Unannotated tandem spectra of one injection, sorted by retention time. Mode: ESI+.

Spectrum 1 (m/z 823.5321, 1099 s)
823.537  1000 / 427.297  110 /
173.078  106 / 423.353  102 /
532.233  102 / 241.040  100 /
791.486  98 / 821.626  98 /
578.938  94 / 377.329  92 /
301.198  88 / 685.111  88 /
139.147  86 / 217.109  86 /
713.515  86 / 499.144  84 /
685.429  84 / 746.090  82

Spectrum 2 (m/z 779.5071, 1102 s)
779.512  1000 / 184.073  358 /
226.952  120 / 777.519  116 /
678.770  78 / 330.007  68 /
708.483  66 / 182.875  65 /
273.125  61 / 146.984  57 /
325.226  55 / 469.938  51 /
442.308  50 / 185.073  49 /
217.109  49 / 412.336  49 /
470.931  48 / 501.031  48

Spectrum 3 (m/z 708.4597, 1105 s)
708.461  1000 / 672.407  258 /
706.495  229 / 705.988  172 /
226.950  151 / 547.726  146 /
706.139  146 / 672.911  143 /
380.320  141 / 311.189  138 /
217.098  133 / 538.690  130 /
639.435  128 / 173.076  125 /
279.116  125 / 689.196  125 /
217.192  122 / 309.993  120

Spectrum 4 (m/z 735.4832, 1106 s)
735.490  1000 / 474.374  139 /
236.147  102 / 226.952  99 /
475.379  91 / 362.928  68 /
455.306  64 / 158.962  62 /
498.380  60 / 294.935  59 /
449.310  57 / 733.539  56 /
317.116  55 / 443.888  54 /
372.927  51 / 702.970  51 /
441.325  50 / 733.699  50

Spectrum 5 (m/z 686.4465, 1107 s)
686.446  1000 / 212.129  131 /
480.447  125 / 398.197  116 /
450.973  116 / 497.740  112 /
517.342  112 / 309.146  106 /
469.917  106 / 606.331  102 /
355.175  100 / 544.443  100 /
294.930  95 / 647.954  95 /
650.419  95 / 581.940  93 /
614.731  93 / 652.074  93

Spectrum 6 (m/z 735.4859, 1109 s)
735.484  1000 / 474.368  207 /
236.151  103 / 380.238  91 /
379.282  88 / 377.278  87 /
732.539  84 / 302.228  82 /
499.392  82 / 631.532  82 /
235.095  81 / 305.826  81 /
405.241  81 / 731.985  81 /
601.196  75 / 668.387  75 /
463.317  73 / 465.232  72

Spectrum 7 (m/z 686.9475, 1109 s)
686.952  1000 / 617.462  222 /
265.962  210 / 173.021  203 /
329.230  199 / 217.106  192 /
336.923  192 / 301.222  188 /
556.865  188 / 683.551  188 /
360.333  184 / 242.932  180 /
533.491  180 / 330.307  177 /
339.346  177 / 449.262  177 /
673.646  177 / 684.422  173

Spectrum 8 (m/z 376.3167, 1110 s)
376.316  1000 / 93.069  79 /
307.894  79 / 200.140  68 /
306.272  68 / 163.009  62 /
178.996  62 / 246.131  62 /
307.161  59 / 337.007  59 /
174.080  56 / 316.811  56 /
337.133  54 / 374.180  54 /
87.110  51 / 145.148  48 /
288.012  48

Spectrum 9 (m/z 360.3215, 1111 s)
360.323  1000 / 231.103  100 /
238.129  91 / 153.864  89 /
158.964  89 / 358.139  89 /
344.329  88 / 301.139  80 /
294.924  75 / 226.949  73 /
145.909  71 / 293.217  71 /
327.067  71 / 305.020  66 /
249.066  64 / 358.360  64

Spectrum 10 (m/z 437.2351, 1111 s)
437.232  1000 / 357.357  269 /
421.353  138 / 371.156  131 /
381.295  121 / 171.123  113 /
265.136  111 / 295.194  100 /
394.303  96 / 435.229  96 /
244.144  94 / 301.300  94 /
398.988  94 / 252.872  92 /
358.349  88 / 157.155  86 /
305.142  83 / 368.417  83

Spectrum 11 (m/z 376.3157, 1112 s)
376.318  1000 / 142.154  68 /
367.802  55 / 256.177  52 /
279.068  52 / 238.898  51 /
343.004  51 / 277.119  50 /
329.234  50 / 351.023  50 /
121.902  49 / 173.073  48 /
214.915  48 / 306.151  48 /
138.999  46 / 335.230  46 /
173.944  45 / 269.993  45

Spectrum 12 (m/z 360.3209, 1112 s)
360.323  1000 / 226.950  124 /
358.154  57 / 158.962  56 /
244.878  52 / 357.154  50 /
67.922  49 / 266.238  47 /
276.997  47 / 350.270  43 /
340.293  42 / 347.334  41 /
358.273  41 / 358.187  40 /
299.246  39 / 88.929  36 /
217.101  36 / 312.054  36

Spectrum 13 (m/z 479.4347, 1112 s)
479.437  1000 / 461.427  402 /
423.371  280 / 321.324  225 /
462.434  185 / 422.362  163 /
477.333  141 / 421.355  135 /
322.322  128 / 463.434  122 /
477.245  117 / 455.744  106 /
245.221  93 / 389.260  90 /
433.184  90 / 222.023  88 /
189.006  84 / 218.105  82

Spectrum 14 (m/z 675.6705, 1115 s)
338.340  1000 / 339.341  483 /
321.314  179 / 673.484  103 /
642.413  99 / 304.309  92 /
167.144  91 / 121.103  78 /
184.889  68 / 265.992  67 /
371.161  67 / 675.662  63 /
241.148  62 / 672.490  60 /
137.135  59 / 101.082  57 /
156.144  57 / 170.169  57

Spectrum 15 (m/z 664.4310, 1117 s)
664.434  1000 / 311.298  215 /
661.428  116 / 329.239  105 /
662.441  102 / 254.152  99 /
360.315  97 / 328.183  88 /
371.176  88 / 653.436  86 /
216.916  83 / 609.059  81 /
609.005  80 / 523.298  78 /
462.863  77 / 499.891  73 /
615.036  73 / 629.399  73

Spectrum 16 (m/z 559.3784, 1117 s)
559.383  1000 / 504.257  150 /
217.100  132 / 545.520  132 /
158.969  130 / 360.324  116 /
557.450  116 / 499.441  114 /
557.523  109 / 203.164  107 /
280.252  107 / 557.105  107 /
157.152  105 / 375.390  105 /
475.438  102 / 225.102  100 /
219.040  98 / 373.303  98

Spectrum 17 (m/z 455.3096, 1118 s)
455.311  1000 / 177.105  83 /
295.163  83 / 413.259  82 /
360.317  79 / 428.282  79 /
376.039  75 / 453.304  74 /
133.105  72 / 242.213  72 /
397.359  69 / 452.432  69 /
437.368  67 / 453.195  66 /
118.135  64 / 237.117  64 /
452.242  63 / 239.156  61

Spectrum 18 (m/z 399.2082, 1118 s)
399.211  1000 / 338.341  383 /
397.326  153 / 397.297  138 /
265.970  129 / 339.341  99 /
139.107  96 / 97.098  92 /
212.202  92 / 379.307  90 /
198.183  88 / 321.311  88 /
356.151  88 / 329.237  83 /
253.819  81 / 358.141  81 /
114.094  79 / 310.853  79

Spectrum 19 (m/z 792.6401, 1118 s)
455.313  1000 / 456.316  475 /
360.323  152 / 745.868  128 /
457.314  116 / 519.310  109 /
267.152  102 / 671.288  96 /
317.222  94 / 376.325  94 /
480.656  92 / 346.967  91 /
358.144  91 / 158.961  89 /
379.889  89 / 791.033  87 /
167.977  85 / 284.077  83

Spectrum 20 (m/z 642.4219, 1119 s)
642.421  1000 / 360.328  165 /
308.915  146 / 305.248  135 /
303.236  118 / 301.141  113 /
272.754  109 / 572.378  109 /
482.412  103 / 576.934  103 /
631.919  103 / 552.474  101 /
624.372  101 / 270.988  99 /
640.398  99 / 538.838  96 /
253.169  92 / 307.113  92

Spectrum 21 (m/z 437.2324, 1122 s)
437.238  1000 / 389.217  100 /
265.252  91 / 435.341  89 /
320.861  87 / 394.105  87 /
383.322  84 / 301.295  82 /
149.061  80 / 395.259  80 /
204.173  78 / 315.329  76 /
406.212  73 / 169.070  71 /
185.886  71 / 381.691  71 /
434.184  69 / 173.073  67

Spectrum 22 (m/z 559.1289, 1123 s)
559.133  1000 / 158.967  22 /
557.403  16 / 557.102  15 /
277.773  13 / 257.073  13 /
545.527  13 / 437.100  12 /
365.371  12 / 173.081  11 /
506.813  11 / 126.017  11 /
432.754  11 / 478.438  11 /
158.070  11 / 544.991  11 /
555.552  11 / 217.068  11

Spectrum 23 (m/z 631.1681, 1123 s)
631.172  1000 / 226.950  218 /
362.934  197 / 561.132  89 /
582.113  88 / 280.253  81 /
558.845  81 / 271.224  80 /
628.386  80 / 332.950  77 /
205.044  75 / 237.083  75 /
474.714  75 / 571.316  75 /
431.918  74 / 467.328  74 /
69.080  71 / 217.102  71

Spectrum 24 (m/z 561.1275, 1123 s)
559.131  1000 / 561.130  429 /
559.382  337

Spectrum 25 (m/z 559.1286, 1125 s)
559.132  1000 / 557.477  30 /
371.329  25 / 556.025  24 /
557.430  24 / 266.999  21 /
473.037  20 / 134.106  20 /
158.961  19 / 515.533  19 /
549.861  19 / 395.806  18 /
229.806  18 / 495.442  18 /
548.826  17 / 300.062  17 /
431.252  17 / 502.565  17

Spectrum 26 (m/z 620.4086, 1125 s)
620.409  1000 / 618.437  216 /
618.590  171 / 618.374  169 /
617.420  126 / 618.127  122 /
617.575  114 / 617.456  108 /
217.103  102 / 618.882  102 /
249.940  100 / 269.244  100 /
374.312  98 / 477.441  98 /
197.961  96 / 226.943  96 /
363.285  96 / 483.264  96

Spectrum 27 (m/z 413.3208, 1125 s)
413.321  1000 / 344.380  99 /
119.054  94 / 277.972  91 /
349.183  87 / 411.278  86 /
371.156  81 / 285.044  76 /
351.766  75 / 393.303  75 /
351.243  73 / 96.955  72 /
129.985  70 / 257.172  70 /
411.189  64 / 411.319  64 /
224.032  62 / 395.366  60

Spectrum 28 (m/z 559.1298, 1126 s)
559.130  1000 / 557.354  65 /
557.411  64 / 384.675  62 /
412.724  52 / 508.086  50 /
129.987  49 / 298.919  48 /
216.925  47 / 217.039  47 /
217.101  47 / 220.008  47 /
357.144  47 / 330.119  46 /
352.894  46 / 474.818  46 /
525.048  46 / 493.407  45

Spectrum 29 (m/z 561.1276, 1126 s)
559.130  1000 / 559.380  492 /
561.135  228 / 429.336  56 /
292.975  45 / 474.155  43

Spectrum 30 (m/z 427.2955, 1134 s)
427.300  1000 / 226.950  445 /
157.867  110 / 356.289  103 /
190.901  91 / 289.304  84 /
97.041  81 / 177.087  81 /
425.329  81 / 75.079  77 /
158.961  77 / 151.121  75 /
176.050  74 / 359.222  74 /
362.940  72 / 393.279  70 /
169.101  68 / 179.177  68

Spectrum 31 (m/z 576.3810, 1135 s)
576.383  1000 / 573.401  200 /
303.948  129 / 226.956  124 /
451.444  114 / 224.981  107 /
553.397  107 / 574.500  107 /
574.591  107 / 202.981  105 /
306.897  101 / 158.970  99 /
265.967  99 / 534.814  94 /
259.130  92 / 408.312  92 /
502.450  92 / 240.905  88

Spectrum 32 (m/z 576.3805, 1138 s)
576.385  1000 / 573.399  88 /
226.955  84 / 173.081  46 /
437.192  44 / 562.356  42 /
280.186  41 / 552.703  41 /
574.479  37 / 349.214  35 /
528.008  34 / 354.894  34 /
174.953  33 / 427.372  33 /
439.229  33 / 262.134  32 /
371.159  32 / 481.364  32

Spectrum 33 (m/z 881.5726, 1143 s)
217.105  1000 / 881.575  414 /
265.966  220 / 226.950  163 /
218.111  157 / 605.880  124 /
878.831  124 / 499.375  118 /
591.241  116 / 451.011  105 /
465.393  104 / 211.863  102 /
301.207  102 / 391.226  98 /
311.295  96 / 424.324  94 /
559.268  89 / 266.992  87

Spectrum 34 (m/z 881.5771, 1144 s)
217.104  1000 / 881.577  422 /
301.211  188 / 362.928  130 /
233.010  119 / 430.914  115 /
362.315  111 / 471.351  107 /
463.412  104 / 356.955  102 /
218.101  96 / 363.968  96 /
810.577  92 / 217.162  90 /
709.147  89 / 835.379  89 /
401.951  85 / 586.429  85

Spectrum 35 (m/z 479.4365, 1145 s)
479.438  1000 / 461.430  471 /
321.323  424 / 462.430  264 /
217.105  224 / 221.175  215 /
250.178  182 / 421.365  175 /
266.176  136 / 225.143  131 /
441.290  131 / 222.189  114 /
226.146  102 / 362.303  99 /
116.901  85 / 214.012  85 /
441.208  82 / 169.077  79

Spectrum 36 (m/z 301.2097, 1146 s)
301.210  1000 / 155.096  67 /
283.187  67 / 163.142  66 /
195.110  66 / 202.903  66 /
245.223  64 / 247.247  64 /
285.182  63 / 262.098  59 /
287.884  59 / 162.101  56 /
244.121  56 / 296.015  54 /
172.113  51

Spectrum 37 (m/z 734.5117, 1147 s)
734.512  1000 / 474.378  232 /
217.106  225 / 301.215  211 /
499.372  203 / 731.468  148 /
689.535  144 / 437.178  134 /
476.371  125 / 732.699  123 /
173.077  113 / 574.521  113 /
327.182  106 / 492.054  106 /
545.538  104 / 669.484  102 /
297.063  100 / 238.184  98

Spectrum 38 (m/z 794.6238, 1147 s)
408.305  1000 / 221.163  404 /
250.174  306 / 217.106  282 /
792.730  274 / 266.171  231 /
455.296  231 / 791.693  224 /
369.230  216 / 164.104  212 /
631.602  208 / 187.024  204 /
411.112  204 / 728.441  204 /
190.940  200 / 136.114  188 /
200.958  188 / 218.958  188

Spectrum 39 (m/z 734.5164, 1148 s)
734.520  1000 / 474.366  128 /
173.081  117 / 502.342  117 /
305.956  114 / 732.558  108 /
731.601  103 / 265.959  99 /
301.129  90 / 456.357  90 /
212.144  86 / 280.886  86 /
545.962  86 / 433.363  84 /
475.379  84 / 679.481  84 /
252.166  83 / 431.914  83

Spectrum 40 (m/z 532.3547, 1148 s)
532.359  1000 / 277.080  210 /
530.375  210 / 530.442  166 /
497.296  135 / 515.230  135 /
530.411  135 / 250.179  120 /
243.941  110 / 529.917  106 /
467.390  104 / 221.181  102 /
360.347  102 / 357.154  100 /
129.987  98 / 337.252  93 /
430.888  93 / 465.222  93

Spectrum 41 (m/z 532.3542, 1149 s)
532.356  1000 / 529.367  268 /
529.413  167 / 489.365  137 /
473.349  119 / 530.425  117 /
362.936  112 / 226.955  111 /
515.249  102 / 250.176  94 /
489.806  93 / 487.364  90 /
184.908  85 / 430.913  81 /
530.364  81 / 327.002  74 /
395.224  74 / 429.262  71

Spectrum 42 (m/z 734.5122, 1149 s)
734.516  1000 / 226.952  189 /
362.924  161 / 731.595  152 /
474.376  144 / 498.388  142 /
236.150  134 / 475.366  134 /
482.315  125 / 158.958  117 /
465.071  117 / 215.146  107 /
254.889  101 / 106.950  99 /
731.452  99 / 265.959  97 /
357.203  97 / 698.549  93

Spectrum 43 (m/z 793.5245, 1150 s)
793.527  1000 / 791.700  195 /
456.309  130 / 455.311  128 /
725.495  119 / 728.516  115 /
158.969  113 / 173.089  107 /
244.931  105 / 134.136  101 /
707.542  99 / 130.896  97 /
371.149  93 / 265.972  91 /
761.874  91 / 790.518  91 /
277.799  86 / 301.204  86

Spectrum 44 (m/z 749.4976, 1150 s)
749.501  1000 / 747.693  98 /
185.130  82 / 285.949  78 /
620.726  78 / 739.506  76 /
301.219  75 / 747.491  75 /
158.969  73 / 542.382  72 /
711.398  70 / 173.084  69 /
217.103  69 / 272.195  69 /
310.210  69 / 344.284  69 /
469.914  69 / 587.200  69

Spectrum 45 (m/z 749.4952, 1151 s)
749.502  1000 / 703.497  119 /
294.937  91 / 595.237  88 /
174.948  84 / 273.033  84 /
329.246  84 / 430.929  83 /
745.563  83 / 226.952  79 /
183.177  78 / 669.200  78 /
301.215  75 / 437.207  75 /
730.694  75 / 746.652  73 /
747.629  73 / 230.918  71

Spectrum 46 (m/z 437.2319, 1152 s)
357.359  1000 / 371.159  939 /
358.365  737 / 301.296  480 /
372.161  432 / 269.826  405 /
186.897  385 / 321.148  365 /
100.074  358 / 393.205  358 /
301.208  338 / 374.921  338 /
319.292  324 / 302.214  311 /
357.153  311 / 381.283  304 /
241.041  291 / 435.243  291

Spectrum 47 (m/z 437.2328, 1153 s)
437.236  1000 / 371.164  168 /
340.355  166 / 357.354  107 /
435.338  107 / 435.372  99 /
320.864  97 / 435.311  81 /
219.119  66 / 269.068  63 /
227.165  61 / 301.206  60 /
341.370  59 / 421.370  59 /
330.239  58 / 358.358  55 /
399.187  55 / 350.349  54

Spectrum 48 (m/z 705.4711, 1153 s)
705.477  1000 / 158.964  291 /
362.926  286 / 430.913  249 /
226.953  214 / 639.504  100 /
498.892  96 / 703.525  93 /
157.103  91 / 149.022  82 /
249.057  82 / 269.222  82 /
362.413  81 / 337.139  79 /
301.212  78 / 566.895  78 /
191.075  73 / 472.354  73

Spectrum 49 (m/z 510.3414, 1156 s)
510.347  1000 / 441.299  135 /
508.540  98 / 373.712  67 /
507.881  54 / 507.322  50 /
97.045  45 / 508.312  44 /
106.968  41 / 327.222  40 /
465.399  39 / 468.387  39 /
499.759  38 / 508.384  38 /
171.009  38 / 217.105  36 /
308.174  36 / 471.109  35

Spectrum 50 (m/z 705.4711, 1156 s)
705.474  1000 / 226.954  158 /
430.913  100 / 158.966  92 /
703.218  81 / 362.931  75 /
639.486  71 / 327.222  70 /
371.261  66 / 703.098  61 /
466.937  59 / 217.094  56 /
548.501  55 / 566.887  55 /
136.068  54 / 554.872  54 /
701.615  54 / 217.119  52

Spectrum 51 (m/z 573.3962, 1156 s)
573.401  1000 / 249.085  142 /
571.407  137 / 571.472  131 /
570.283  126 / 542.333  122 /
371.158  120 / 226.953  115 /
571.514  115 / 508.127  111 /
173.076  109 / 147.119  106 /
532.353  106 / 301.209  104 /
371.077  104 / 513.349  100 /
368.945  95 / 437.229  95

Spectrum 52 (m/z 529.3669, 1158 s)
529.369  1000 / 463.196  174 /
527.411  174 / 271.290  134 /
437.429  125 / 444.349  120 /
180.103  118 / 118.967  116 /
296.995  116 / 469.887  113 /
133.078  111 / 176.100  111 /
131.158  109 / 282.058  109 /
303.198  109 / 388.197  109 /
395.228  107 / 527.295  107

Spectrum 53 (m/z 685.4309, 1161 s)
685.437  1000 / 615.501  86 /
193.003  72 / 493.310  69 /
352.270  67 / 399.266  64 /
158.959  62 / 232.979  62 /
532.366  62 / 242.926  61 /
261.132  61 / 452.356  61 /
671.629  59 / 679.512  59 /
554.370  58 / 349.188  57 /
549.204  57 / 683.625  57

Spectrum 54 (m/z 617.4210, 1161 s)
617.420  1000 / 615.497  222 /
548.467  151 / 217.104  145 /
602.569  135 / 226.951  127 /
441.313  115 / 381.749  113 /
614.479  113 / 615.540  103 /
366.342  101 / 614.869  101 /
133.103  99 / 615.610  99 /
614.519  91 / 261.225  89 /
346.956  87 / 615.047  87

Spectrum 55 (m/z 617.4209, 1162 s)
617.423  1000 / 217.106  124 /
263.249  114 / 615.484  103 /
548.464  96 / 614.581  93 /
193.083  87 / 582.747  86 /
173.079  83 / 335.256  77 /
265.962  76 / 107.965  70 /
483.369  68 / 231.202  67 /
411.875  66 / 445.264  66 /
548.951  66 / 549.480  66

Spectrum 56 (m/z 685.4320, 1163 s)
685.435  1000 / 226.953  58 /
616.510  35 / 683.541  29 /
149.134  28 / 265.968  26 /
681.048  25 / 683.684  25 /
539.915  25 / 645.388  25 /
683.402  25 / 597.943  25 /
198.948  24 / 533.487  24 /
536.438  24 / 620.463  24 /
681.620  24 / 405.446  24

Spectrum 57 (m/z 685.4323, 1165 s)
685.434  1000 / 226.948  94 /
683.446  66 / 401.211  48 /
362.918  44 / 247.830  40 /
522.197  38 / 683.311  34 /
617.442  34 / 325.277  33 /
650.448  33 / 259.130  32 /
651.886  32 / 331.306  31 /
353.208  31 / 414.979  31 /
534.406  30 / 600.308  30

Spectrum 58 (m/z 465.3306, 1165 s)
465.334  1000 / 463.334  210 /
251.082  173 / 351.209  148 /
252.083  130 / 239.082  115 /
350.198  100 / 462.315  85 /
459.303  77 / 394.223  75 /
221.060  70 / 427.359  70 /
224.099  68 / 134.060  67 /
281.290  67 / 351.273  67 /
169.044  66 / 264.093  66

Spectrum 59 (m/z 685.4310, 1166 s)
685.435  1000 / 226.953  73 /
362.921  72 / 683.459  66 /
526.117  57 / 683.306  53 /
667.500  49 / 159.090  48 /
187.927  48 / 683.633  48 /
650.582  47 / 618.993  46 /
384.933  45 / 589.518  43 /
573.355  42 / 147.160  41 /
430.934  41 / 619.483  41

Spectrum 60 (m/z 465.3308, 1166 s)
465.336  1000 / 463.333  148 /
251.080  103 / 226.949  58 /
284.816  55 / 335.191  55 /
394.206  54 / 325.234  51 /
327.227  51 / 406.315  51 /
383.174  50 / 233.058  48 /
159.120  47 / 192.180  47 /
253.090  45 / 462.340  45 /
145.904  42 / 252.087  42

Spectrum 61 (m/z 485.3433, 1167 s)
485.349  1000 / 483.385  351 /
441.295  258 / 482.268  213 /
210.105  168 / 299.770  168 /
231.000  165 / 369.683  161 /
352.199  158 / 268.944  155 /
445.282  155 / 207.179  148 /
283.280  148 / 214.041  144 /
427.294  141 / 482.812  141 /
142.090  137 / 217.107  137

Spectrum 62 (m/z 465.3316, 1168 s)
465.332  1000 / 251.081  147 /
462.333  141 / 463.281  133 /
463.326  129 / 463.343  125 /
171.944  93 / 463.782  93 /
265.973  88 / 423.969  88 /
440.678  88 / 251.109  86 /
462.493  85 / 239.076  83 /
122.026  81 / 119.041  80 /
337.319  80 / 398.174  80

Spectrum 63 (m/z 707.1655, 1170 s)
707.170  1000 / 705.185  362 /
705.476  255 / 639.482  172 /
495.265  161 / 158.966  138 /
427.112  122 / 217.103  112 /
362.941  103 / 320.274  91 /
665.586  85 / 173.073  82 /
499.894  82 / 216.926  74 /
307.049  73 / 456.360  73 /
637.569  73 / 195.007  71

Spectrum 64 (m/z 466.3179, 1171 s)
466.318  1000 / 226.945  160 /
265.958  112 / 423.305  102 /
463.343  95 / 427.186  91 /
463.311  84 / 464.297  84 /
184.989  79 / 329.692  78 /
415.056  74 / 243.953  69 /
144.927  68 / 399.186  68 /
267.278  67 / 355.267  65 /
464.174  65 / 352.201  64

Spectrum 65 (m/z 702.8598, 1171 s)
226.951  1000 / 430.915  956 /
362.932  372 / 158.964  317 /
498.901  300 / 639.485  266 /
616.392  242 / 226.146  201 /
299.063  188 / 689.901  188 /
223.115  181 / 228.952  177 /
700.606  160 / 239.082  157 /
305.040  157 / 364.928  157 /
566.913  157 / 294.937  154

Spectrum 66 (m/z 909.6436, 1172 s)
909.648  1000 / 226.950  830 /
498.910  172 / 362.928  166 /
430.919  146 / 300.967  122 /
770.854  122 / 362.971  112 /
311.288  99 / 245.143  97 /
687.850  97 / 907.796  97 /
214.959  95 / 198.965  90 /
158.966  88 / 205.061  88 /
484.583  86 / 766.430  86

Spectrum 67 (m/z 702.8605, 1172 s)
430.909  1000 / 226.948  503 /
498.907  289 / 227.952  236 /
427.110  220 / 566.892  220 /
173.077  217 / 357.155  217 /
639.499  211 / 373.096  201 /
700.682  176 / 147.114  164 /
698.529  164 / 213.108  160 /
362.930  160 / 217.105  157 /
301.167  157 / 401.923  157

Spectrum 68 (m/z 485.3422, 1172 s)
485.348  1000 / 442.304  382 /
441.295  286 / 443.306  145 /
482.279  137 / 351.147  119 /
483.381  109 / 387.295  106 /
398.360  106 / 335.169  104 /
173.076  95 / 305.149  89 /
441.343  87 / 415.020  83 /
282.978  80 / 447.287  80 /
483.273  80 / 208.059  78

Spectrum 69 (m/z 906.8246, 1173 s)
226.953  1000 / 566.887  550 /
770.848  519 / 461.424  476 /
702.850  471 / 495.806  356 /
362.922  314 / 634.881  288 /
205.170  283 / 158.967  272 /
593.133  267 / 768.360  267 /
226.790  262 / 406.943  257 /
241.198  251 / 477.311  251 /
499.002  246 / 567.266  246

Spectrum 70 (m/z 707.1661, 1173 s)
707.169  1000 / 705.191  107 /
639.487  58 / 705.473  29 /
226.951  29 / 703.509  29 /
640.499  23 / 641.516  20 /
265.960  19 / 483.392  19 /
537.107  19 / 592.251  18 /
704.723  18 / 705.334  18 /
299.060  17 / 703.569  17 /
551.361  16 / 267.920  16

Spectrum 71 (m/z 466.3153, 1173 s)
466.317  1000 / 226.949  98 /
265.963  94 / 464.337  78 /
387.472  74 / 341.145  67 /
426.188  65 / 129.988  62 /
158.002  62 / 210.120  61 /
342.385  61 / 427.357  60 /
376.927  57 / 328.898  54 /
362.944  54 / 463.359  54 /
463.777  54 / 411.375  53

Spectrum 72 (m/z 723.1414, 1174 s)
685.434  1000 / 723.148  267 /
686.443  259 / 721.171  144 /
687.455  98 / 721.481  96 /
719.481  89 / 226.953  82 /
307.706  69 / 495.265  56 /
243.945  55 / 507.439  55 /
669.773  55 / 120.848  53 /
292.141  53 / 520.135  53 /
242.926  52 / 439.203  52

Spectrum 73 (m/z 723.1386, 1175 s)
685.438  1000 / 686.441  262 /
723.142  251 / 721.478  147 /
226.954  95 / 721.168  88 /
158.968  72 / 687.444  67 /
107.895  52 / 704.432  52 /
198.959  40

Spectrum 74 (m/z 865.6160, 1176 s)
865.621  1000 / 226.954  199 /
441.290  109 / 442.318  106 /
264.940  91 / 861.476  91 /
218.919  86 / 810.467  86 /
182.945  84 / 221.874  81 /
186.934  80 / 243.950  80 /
469.334  80 / 270.902  78 /
447.403  78 / 515.351  78 /
593.543  78 / 861.534  77

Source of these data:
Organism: Peltigera hymenina (lichen)
MS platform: maXis
Method: UHPLC C18, Maxis Q-TOF, positive ESI
Extract: 50:50 acetonitrile/water
Material: lichen surface scrape
Study: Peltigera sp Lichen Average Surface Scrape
